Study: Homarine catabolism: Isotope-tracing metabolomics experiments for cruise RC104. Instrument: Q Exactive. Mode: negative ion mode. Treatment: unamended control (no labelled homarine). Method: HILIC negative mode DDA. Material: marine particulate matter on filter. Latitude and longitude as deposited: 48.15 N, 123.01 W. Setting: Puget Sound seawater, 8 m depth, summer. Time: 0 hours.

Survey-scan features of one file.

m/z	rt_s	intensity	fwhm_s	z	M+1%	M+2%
224.0671	1445	3.5e4	12	-	-	-
226.0729	1445	3.2e4	48	-	-	-
122.0711	1446	5.7e4	14	-	-	-
158.0462	1446	5.5e4	11	-	-	-
139.0331	1446	4.7e4	16	-	-	-
109.9983	1446	4.0e4	24	-	-	-
129.0658	1446	3.7e4	34	-	-	-
248.0786	1446	3.5e4	40	-	-	-
134.0441	1446	3.0e4	14	-	-	-
214.9331	1446	2.7e4	10	-	-	-
182.0272	1446	2.5e4	7	-	-	-
131.0086	1446	2.5e4	7	-	-	-
250.0943	1446	2.4e4	12	-	-	-
139.0614	1448	5.0e4	40	-	-	-
201.0412	1448	3.8e4	5	-	-	-
239.0782	1448	3.5e4	15	-	-	-
99.0438	1448	3.4e4	37	-	-	-
106.0286	1448	3.2e4	14	-	-	-
161.0539	1448	3.1e4	17	-	-	-
106.0157	1449	7.5e4	7	-	-	-
172.0507	1449	6.3e4	69	-	-	-
220.0834	1449	5.8e4	32	-	-	-
147.0189	1449	5.8e4	15	-	-	-
211.2789	1449	4.8e4	7	-	-	-
126.0549	1449	4.1e4	26	-	-	-
148.1121	1449	3.6e4	11	-	-	-
181.0358	1449	3.5e4	16	-	-	-
222.0627	1449	3.0e4	16	-	-	-
147.0383	1449	2.9e4	37	-	-	-
260.0787	1449	2.9e4	25	-	-	-
135.0382	1449	7.8e4	30	-	-	-
161.0347	1449	4.4e4	39	-	-	-
102.9874	1449	4.2e4	52	-	-	-
113.0231	1449	4.1e4	40	-	-	-
145.0244	1449	4.1e4	40	-	-	-
211.9116	1449	3.6e4	9	-	-	-
94.0366	1449	3.4e4	24	-	-	-
158.0557	1449	3.1e4	12	-	-	-
132.0304	1449	2.7e4	59	-	-	-
200.0934	1449	2.7e4	23	-	-	-
169.0721	1449	2.5e4	7	-	-	-
142.0400	1450	6.9e4	16	-	-	-
131.9903	1450	6.1e4	25	-	-	-
103.0288	1450	5.2e4	30	-	-	-
208.0721	1450	5.0e4	46	-	-	-
77.0132	1450	4.7e4	35	-	-	-
175.0253	1450	4.3e4	16	-	-	-
262.0944	1450	4.1e4	12	-	-	-
155.0564	1450	4.0e4	41	-	-	-
123.0664	1450	3.8e4	45	-	-	-
98.0109	1450	3.4e4	17	-	-	-
212.0176	1450	3.3e4	14	-	-	-
85.9983	1450	3.0e4	8	-	-	-
133.0589	1451	6.6e4	78	-	-	-
162.0775	1451	4.4e4	45	-	-	-
280.9053	1451	4.0e4	16	-	-	-
167.0646	1451	3.6e4	55	-	-	-
179.0647	1451	2.1e4	5	-	-	-
115.0289	1452	7.2e4	44	-	-	-
99.0073	1452	7.0e4	28	-	-	-
131.0450	1452	6.9e4	24	-	-	-
238.9482	1452	6.3e4	25	-	-	-
244.0836	1452	5.7e4	35	-	-	-
165.0489	1452	4.9e4	29	-	-	-
164.0568	1452	4.0e4	42	-	-	-
121.9984	1452	3.7e4	13	-	-	-
211.0621	1452	3.3e4	11	-	-	-
158.0714	1452	2.7e4	8	-	-	-
115.0218	1452	2.5e4	15	-	-	-
169.0609	1454	8.2e4	42	-	-	-
119.0602	1454	5.7e4	47	-	-	-
204.0884	1454	5.3e4	48	-	-	-
164.0649	1454	5.3e4	30	-	-	-
114.0377	1454	4.8e4	44	-	-	-
135.0426	1454	3.4e4	16	-	-	-
67.0006	1454	2.6e4	16	-	-	-
124.0266	1454	4.0e4	29	-	-	-
174.0776	1454	4.0e4	38	-	-	-
128.0534	1454	2.8e4	15	-	-	-
158.9554	1455	5.4e4	19	-	-	-
128.0089	1455	3.3e4	16	-	-	-
71.0238	1455	2.7e4	6	-	-	-
68.9969	1455	2.6e4	9	-	-	-
235.0832	1456	5.4e4	51	-	-	-
106.0034	1456	2.7e4	13	-	-	-
192.0600	1456	2.6e4	9	-	-	-
179.0930	1456	2.4e4	11	-	-	-
117.0293	1457	6.4e4	22	-	-	-
143.0352	1457	4.9e4	78	-	-	-
64.0053	1457	4.1e4	32	-	-	-
216.0521	1457	3.9e4	25	-	-	-
156.0292	1457	3.5e4	16	-	-	-
88.9867	1457	2.4e4	8	-	-	-
120.0272	1459	5.6e4	31	-	-	-
111.0380	1459	5.0e4	44	-	-	-
193.0359	1459	4.7e4	35	-	-	-
61.0036	1460	2.4e4	13	-	-	-
101.9820	1461	4.3e4	31	-	-	-
206.9367	1462	7.7e4	34	-	-	-
145.0396	1462	3.8e4	13	-	-	-
